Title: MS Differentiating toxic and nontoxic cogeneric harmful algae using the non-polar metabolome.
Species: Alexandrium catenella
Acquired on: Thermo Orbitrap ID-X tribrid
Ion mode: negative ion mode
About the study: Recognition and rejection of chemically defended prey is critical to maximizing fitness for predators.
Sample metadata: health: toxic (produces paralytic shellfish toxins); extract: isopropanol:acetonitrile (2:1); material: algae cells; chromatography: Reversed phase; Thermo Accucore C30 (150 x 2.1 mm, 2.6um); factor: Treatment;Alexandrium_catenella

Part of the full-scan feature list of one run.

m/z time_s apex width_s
315.254 94 1.2e5 9
752.410 94 9.2e4 7
213.015 94 8.8e4 12
620.313 94 1.3e5 9
401.254 94 1.2e5 8
355.285 94 1.1e5 15
574.320 95 3.9e5 8
538.751 95 1.8e5 7
1429.005 95 8.2e4 3
498.303 95 1.6e5 8
1068.704 95 1.4e5 6
259.002 95 1.3e5 20
560.343 95 9.8e4 9
609.256 95 8.6e4 9
343.227 96 3.6e5 8
463.216 96 3.4e5 11
636.291 96 1.2e5 9
341.212 96 9.0e4 11
477.271 96 1.4e5 7
383.223 96 1.2e5 8
221.155 96 1.1e5 4
786.520 96 9.6e4 6
590.354 96 9.0e4 9
1067.701 97 2.0e5 7
641.189 97 8.7e4 4
353.200 98 3.6e5 8
355.019 98 1.3e5 24
387.026 98 9.9e4 21
1051.707 98 2.9e5 5
341.004 98 1.4e5 33
391.001 99 1.1e5 27
492.259 99 8.3e4 5
466.295 99 5.1e5 7
534.283 99 1.9e5 8
861.410 99 1.8e5 22
720.344 99 1.6e5 8
580.271 99 1.6e5 8
456.266 99 9.1e4 7
566.354 100 1.6e5 8
358.994 100 1.1e5 20
575.280 100 9.5e4 7
618.960 101 2.4e5 6
249.150 101 1.6e5 6
337.184 101 1.1e5 13
599.336 101 9.5e4 8
895.434 101 9.0e4 8
674.352 101 4.8e5 9
652.303 101 3.3e5 7
397.227 101 2.4e5 8
450.268 101 1.9e5 4
397.238 101 1.7e5 6
771.381 101 1.5e5 7
788.975 101 1.2e5 4
327.233 101 9.4e4 6
736.323 102 1.3e5 8
483.009 102 9.0e4 24
563.256 103 1.7e5 7
1021.502 103 1.1e5 29
422.268 103 8.5e4 6
612.330 103 2.1e5 7
357.207 103 1.9e5 6
537.308 103 1.4e5 6
441.253 103 1.2e5 7
501.287 103 1.0e5 7
1729.100 103 8.7e4 5
440.998 103 8.2e4 21
1144.680 104 4.3e5 5
573.283 104 3.3e5 8
675.355 104 2.2e5 8
774.452 104 9.5e4 6
234.150 105 3.7e5 6
863.499 105 2.7e5 5
578.305 105 1.4e5 6
608.243 105 1.4e5 3
226.995 105 1.1e5 35
485.280 105 9.9e4 5
697.289 105 2.6e5 4
559.312 105 2.4e5 7
393.172 105 2.0e5 6
751.406 105 1.8e5 24
383.014 105 8.3e4 16
666.386 106 4.1e5 6
369.301 106 1.4e5 6
1053.510 106 1.4e5 16
863.426 106 9.1e4 6
577.301 106 3.7e5 7
971.535 106 1.1e5 4
642.386 106 1.1e5 7
300.992 106 9.3e4 14
250.145 107 3.8e5 6
297.244 107 3.8e5 6
197.808 107 2.2e5 5
199.805 107 1.1e5 5
172.830 107 1.0e5 8
719.365 107 9.1e4 4
725.379 107 8.4e4 7
623.273 107 8.3e4 6
200.859 108 2.4e5 5
195.811 108 1.9e5 4
520.350 108 1.8e5 6
475.263 108 1.5e5 6
168.836 108 1.1e5 8
1054.514 108 1.0e5 7
153.868 108 9.8e4 6
1022.505 108 8.3e4 16
691.349 108 4.7e5 11
805.326 108 3.1e5 7
170.833 108 1.8e5 4
455.014 108 1.2e5 40
858.437 108 1.0e5 16
481.258 109 3.0e5 7
731.365 109 1.3e5 6
741.260 109 9.0e4 6
212.911 109 8.3e4 8
656.401 109 3.6e5 6
383.259 109 2.7e5 6
571.288 109 2.2e5 4
341.269 109 8.9e4 4
857.433 110 1.8e5 16
909.449 110 1.5e5 7
192.989 110 1.3e5 34
367.285 110 1.3e5 6
507.274 110 4.4e5 7
367.216 110 8.7e4 7
564.375 111 3.7e5 6
608.380 111 2.1e5 6
862.414 111 1.0e5 11
756.433 111 1.4e5 7
419.302 111 1.3e5 8
576.375 111 1.2e5 7
861.434 112 2.7e5 6
159.975 112 2.3e5 14
353.212 112 1.9e5 5
898.971 112 1.8e5 6
713.951 112 1.6e5 9
441.265 112 1.1e5 5
494.290 112 9.0e4 6
519.274 113 2.2e5 5
1049.533 113 1.5e5 15
295.228 113 1.1e5 6
784.994 113 1.1e5 6
826.460 113 1.5e5 3
156.981 113 1.1e5 12
439.286 113 8.9e4 9
160.974 113 8.7e4 11
609.328 114 4.0e5 6
629.225 114 1.9e5 4
411.242 114 1.0e5 3
892.461 114 9.0e4 7
897.387 114 8.8e4 3
711.487 114 2.0e5 4
1263.360 114 1.8e5 3
923.465 114 1.2e5 6
535.314 114 1.2e5 4
713.503 114 1.1e5 4
889.442 115 1.9e5 7
935.465 115 9.8e4 7
401.142 115 9.3e4 6
639.305 115 9.0e4 6
587.013 115 8.3e4 34
767.493 115 1.8e5 3
353.215 115 1.7e5 7
299.099 115 1.6e5 14
581.300 115 1.5e5 6
699.357 115 1.5e5 4
891.457 115 1.5e5 8
741.349 115 1.1e5 4
743.346 115 1.1e5 4
737.172 116 3.2e5 6
367.231 116 3.0e5 3
264.161 116 2.6e5 8
783.162 116 1.9e5 4
1293.371 116 1.8e5 5
681.419 116 1.7e5 3
383.223 116 1.5e5 5
439.126 116 1.2e5 3
679.407 116 1.1e5 4
483.274 116 2.6e5 5
407.187 116 1.7e5 6
1247.365 116 1.6e5 4
659.155 116 1.3e5 3
717.396 116 1.1e5 3
403.139 116 1.1e5 7
672.185 117 5.3e5 6
897.372 117 4.6e5 3
969.556 117 3.0e5 3
417.211 117 2.2e5 9
747.409 117 1.1e5 6
441.138 117 8.5e4 4
1299.541 118 3.3e5 3
402.114 118 2.1e5 4
243.197 118 8.9e4 6
629.024 118 8.2e4 9
1158.551 118 4.6e5 3
739.394 118 1.2e5 6
590.279 118 1.1e5 2
229.196 118 9.0e4 5
757.380 118 8.9e4 5
588.375 119 2.0e5 5
551.033 119 9.9e4 24
466.274 119 9.1e4 5
425.327 119 1.5e5 7
547.380 119 1.1e5 4
699.381 120 5.2e5 6
822.440 120 3.8e5 7
544.290 120 3.6e5 4
1513.099 120 1.8e5 4
888.969 120 1.3e5 4
1091.720 120 1.3e5 4
299.259 120 1.0e5 11
718.954 120 9.7e4 6
429.286 120 2.2e5 6
664.322 120 1.8e5 3
1480.402 120 1.3e5 3
430.297 121 2.1e5 3
369.243 121 1.5e5 4
1654.089 121 1.4e5 4
648.343 121 1.4e5 6
213.015 121 9.2e4 6
629.348 121 5.0e5 6
381.231 121 4.9e5 4
1305.710 121 3.6e5 3
720.400 121 2.6e5 4
1796.080 121 2.5e5 3
771.396 121 1.8e5 4
1235.215 121 1.5e5 3
1937.068 121 1.4e5 3
659.401 121 1.4e5 6
747.396 121 9.0e4 3
397.332 122 3.7e5 4
991.034 122 3.3e5 3
395.244 122 2.8e5 4
692.459 122 2.4e5 4
1306.212 122 2.2e5 3
991.535 122 1.7e5 4
990.532 122 1.7e5 2
887.481 122 1.6e5 17
1007.522 122 1.3e5 11
705.352 122 8.7e4 4
759.396 122 8.5e4 5
689.247 122 2.2e5 4
618.386 122 1.9e5 6
705.242 122 1.5e5 4
717.422 122 1.5e5 4
580.339 122 1.3e5 4
450.359 122 1.2e5 4
239.060 122 1.0e5 3
883.452 122 8.4e4 6
413.270 123 1.8e5 5
487.020 123 1.2e5 24
339.290 124 1.6e5 5
337.029 124 1.2e5 5
785.409 124 9.2e4 4
383.328 124 4.9e5 4
734.186 124 4.3e5 3
425.258 124 4.0e5 4
257.213 124 2.7e5 7
725.396 124 1.2e5 3
1103.639 124 1.0e5 3
268.986 124 1.0e5 17
473.004 124 8.4e4 9
683.199 125 2.6e5 4
743.341 125 1.6e5 4
665.325 125 4.1e5 4
756.490 125 3.7e5 4
1269.530 125 3.3e5 6
692.344 125 2.0e5 3
963.496 125 1.7e5 4
381.247 125 1.3e5 7
1083.490 125 1.2e5 2
809.436 125 1.1e5 2
601.029 125 9.1e4 15
1285.561 125 8.8e4 2
401.254 125 8.4e4 3
699.194 126 3.3e5 5
469.285 126 2.6e5 4
939.383 126 2.4e5 3
875.444 126 2.3e5 7
670.417 126 1.8e5 5
611.320 126 1.7e5 4
790.511 126 1.7e5 3
909.409 126 1.3e5 2
437.023 126 1.1e5 20
493.070 126 1.0e5 6
583.038 126 8.6e4 19
375.236 126 3.0e5 4
642.174 126 2.9e5 3
401.164 126 2.7e5 3
531.319 126 2.3e5 4
513.311 126 1.9e5 3
841.438 126 1.9e5 5
707.161 126 1.7e5 3
610.473 126 1.7e5 3
173.436 126 1.6e5 18
1279.355 126 1.5e5 3
773.414 126 1.5e5 5
168.836 126 1.4e5 7
741.443 126 1.3e5 3
847.452 126 1.2e5 4
657.310 126 1.2e5 3
410.236 126 1.0e5 3
469.030 126 1.0e5 39
557.336 126 8.8e4 3
481.013 126 8.8e4 17
1085.642 126 8.8e4 2
367.231 126 8.3e4 6
449.023 126 8.3e4 8
421.239 126 8.3e4 3
859.450 127 4.5e5 6
489.278 127 3.7e5 4
1270.533 127 3.2e5 6
401.235 127 2.9e5 5
170.833 127 1.9e5 7
437.247 127 1.5e5 6
458.162 127 1.3e5 4
200.859 127 1.2e5 8
1315.536 127 1.1e5 3
374.239 127 1.0e5 3
537.018 127 9.7e4 20
489.261 127 4.7e5 4
879.478 127 1.8e5 10
639.388 127 1.5e5 4
1025.076 127 1.3e5 3
775.431 127 1.0e5 5
478.295 127 1.0e5 4
569.022 127 9.4e4 21
991.518 127 8.4e4 2
662.346 128 5.2e5 5
423.291 128 3.4e5 5
669.184 128 3.2e5 4
719.140 128 2.2e5 4
691.427 128 2.1e5 4
401.270 128 2.0e5 4
871.565 128 2.0e5 2
854.543 128 1.9e5 4
711.501 128 1.6e5 2
172.830 128 1.2e5 7
1051.549 128 1.1e5 8
791.426 128 1.1e5 5
885.465 128 9.9e4 20
455.317 128 9.2e4 3
453.359 128 8.7e4 11
501.000 128 8.4e4 7
353.004 128 8.2e4 23
511.269 129 4.0e5 3
749.425 129 2.1e5 4
411.348 129 2.1e5 5
833.437 129 1.6e5 4
341.212 129 1.4e5 3
1067.544 129 1.3e5 4
475.268 129 1.1e5 4
505.011 129 9.6e4 8
413.210 129 9.6e4 3
368.999 129 8.8e4 49
1305.710 129 5.3e5 3
987.496 129 4.7e5 4
447.276 129 1.5e5 4
665.403 129 1.3e5 4
879.431 129 1.2e5 13
938.996 129 8.8e4 3
501.267 129 8.3e4 2
720.352 130 3.3e5 4
629.348 130 3.1e5 3
409.332 130 1.7e5 4
959.502 130 1.4e5 4
1937.070 130 1.3e5 2
565.011 130 1.1e5 8
788.496 130 1.1e5 3
939.585 130 9.7e4 12
283.001 130 8.4e4 26
866.510 130 4.2e5 11
966.541 130 2.0e5 9
637.372 130 1.1e5 4
903.440 130 1.0e5 3
746.449 130 8.6e4 3
1311.653 130 8.6e4 2
479.091 130 8.3e4 14
271.228 131 3.9e5 3
395.247 131 3.7e5 4
918.990 131 2.8e5 3
1283.546 131 2.3e5 3
757.438 131 2.1e5 4
862.533 131 2.0e5 8
620.401 131 1.5e5 4
1297.525 131 1.3e5 3
605.315 131 1.3e5 3
988.963 131 1.2e5 4
527.300 131 1.1e5 3
721.177 131 9.3e4 3
1190.737 131 9.0e4 3
815.405 131 2.3e5 3
399.254 131 1.8e5 4
651.305 131 1.1e5 4
431.016 131 8.3e4 3
655.421 132 5.3e5 4
739.431 132 4.9e5 4
935.484 132 3.6e5 3
769.415 132 2.8e5 2
691.398 132 2.4e5 3
439.274 132 2.3e5 3
